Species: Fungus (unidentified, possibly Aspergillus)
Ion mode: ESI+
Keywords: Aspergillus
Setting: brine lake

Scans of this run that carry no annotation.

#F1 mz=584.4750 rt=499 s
257.2484 65
258.2506 18
265.1650 20
301.2739 100
302.2776 24
323.2065 22
345.2995 9
433.3513 8
451.3621 10
491.3949 21
492.3967 10
567.4485 27
568.4497 15
584.4777 17

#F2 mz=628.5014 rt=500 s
257.2491 35
258.2517 20
265.1641 15
301.2744 100
302.2782 22
309.1928 11
352.9000 9
357.1483 17
367.2314 12
423.1953 9
535.4238 10
611.4732 33
612.4777 10
628.5005 57

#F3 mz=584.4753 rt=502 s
257.2497 63
258.2529 15
265.1653 21
301.2740 100
302.2756 20
323.2055 21
345.3000 16
423.1946 22
424.1990 11
451.3600 14
491.3952 27
492.3995 11
567.4458 14
584.4778 18

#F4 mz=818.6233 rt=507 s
257.2475 17
258.2509 5
265.1647 6
301.2740 48
302.2781 7
309.1914 10
345.2997 4
352.8980 4
353.2184 4
627.4685 5
667.5004 11
801.5954 11
802.5997 5
818.6227 100

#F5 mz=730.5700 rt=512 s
257.2479 39
258.2506 11
265.1651 17
301.2740 100
302.2776 19
309.1912 13
345.3005 8
411.2599 10
521.4055 8
539.4155 8
579.4471 23
580.4513 8
713.5423 14
730.5691 71

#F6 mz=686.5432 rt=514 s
257.2480 35
258.2507 8
265.1649 12
281.1959 5
301.2741 100
302.2778 23
309.1909 15
367.2331 10
477.3795 7
535.4215 18
536.4238 8
669.5158 12
670.5195 6
686.5426 40

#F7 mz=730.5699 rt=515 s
257.2482 32
258.2518 12
265.1649 15
301.2743 100
302.2773 22
309.1915 13
345.3006 10
411.2593 11
433.3528 9
521.4071 10
579.4464 22
713.5419 16
714.5471 10
730.5689 85

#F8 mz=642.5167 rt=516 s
257.2479 60
258.2509 15
265.1649 19
301.2739 100
302.2776 22
323.2070 17
345.3009 11
433.3538 6
451.3628 10
491.3940 23
492.3976 8
625.4896 11
626.4926 7
642.5154 23

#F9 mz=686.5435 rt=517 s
257.2477 33
265.1652 13
301.2741 100
302.2769 23
309.1911 11
367.2336 11
389.3270 5
407.3371 5
477.3802 8
535.4212 21
536.4251 8
669.5165 19
670.5184 9
686.5430 36

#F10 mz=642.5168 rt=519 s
257.2479 46
258.2515 13
265.1656 19
301.2742 100
302.2779 18
323.2065 20
345.2998 6
433.3529 6
451.3627 6
491.3951 20
492.3985 8
625.4904 16
626.4935 8
642.5165 22

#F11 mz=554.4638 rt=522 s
257.2478 100
258.2512 30
301.2743 69
302.2779 17
345.3003 15
357.1490 7
363.3110 8
403.3425 38
404.3472 8
537.4359 22
538.4406 8
550.6282 7
551.3572 7
554.4652 8

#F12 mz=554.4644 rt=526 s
257.2483 100
258.2520 20
301.2745 65
302.2789 11
345.3017 11
363.3125 7
403.3424 42
404.3460 15
421.3519 7
537.4382 14
550.6295 16
551.3565 11
552.3584 8
554.4625 7

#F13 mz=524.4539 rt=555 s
257.2484 26
258.2520 8
309.2795 4
315.2898 100
316.2932 20
317.2952 4
327.2043 6
333.1901 3
373.3317 5
377.2151 5
385.1761 4
507.4248 4
508.4285 5
522.5966 28

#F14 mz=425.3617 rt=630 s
295.0450 1
301.1439 1
309.2819 1
350.2882 1
381.3225 1
385.1820 1
386.0723 1
422.3373 2
422.3786 10
423.1978 1
423.2244 1
423.3390 1
423.3822 4
425.3613 100

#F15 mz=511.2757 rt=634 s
470.2486 100
471.2523 30
472.2477 39
473.2501 10
488.2591 29
489.2636 8
490.2583 13
498.2542 13
507.3306 16
508.3331 7
508.5826 16
509.4556 15
509.5862 9
511.2752 10

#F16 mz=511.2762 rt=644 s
406.3114 4
470.2487 100
471.2524 26
472.2476 35
473.2499 7
488.2592 24
489.2616 9
490.2578 10
498.2548 14
499.2576 5
500.2540 5
507.3300 4
508.5822 4
511.2751 8

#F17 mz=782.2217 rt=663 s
380.2461 63
389.2514 56
409.2672 95
438.2885 100
438.7897 55
447.2937 56
467.3093 92
467.8091 56
496.3304 80
496.8320 52
505.3362 56
525.3519 66
554.3737 59
737.5029 53

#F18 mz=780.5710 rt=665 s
380.2460 66
389.2521 47
409.2680 82
438.2886 77
447.2937 58
467.3098 100
496.3302 82
496.8326 48
505.3353 54
525.3509 75
554.3717 60
621.4186 51
679.4604 55
737.5050 51

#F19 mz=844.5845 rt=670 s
362.9261 5
389.2520 4
430.9133 6
447.2937 7
505.3362 5
563.3770 6
621.4207 4
679.4612 4
737.5044 5
776.5646 5
795.5462 4
840.5495 3
840.8810 3
844.5845 100

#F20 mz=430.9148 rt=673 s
294.9385 11
309.2813 6
310.2817 7
311.2943 28
312.2971 6
360.9732 5
365.1081 4
427.3414 7
428.3033 4
428.3456 6
428.3725 7
429.2827 4
429.3191 100

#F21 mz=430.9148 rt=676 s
294.9392 19
309.2792 63
310.2825 14
311.2949 100
312.2982 23
313.3062 8
362.9246 6
365.1136 6
427.3393 10
428.3412 13
428.3824 11
429.2819 8
429.3191 81
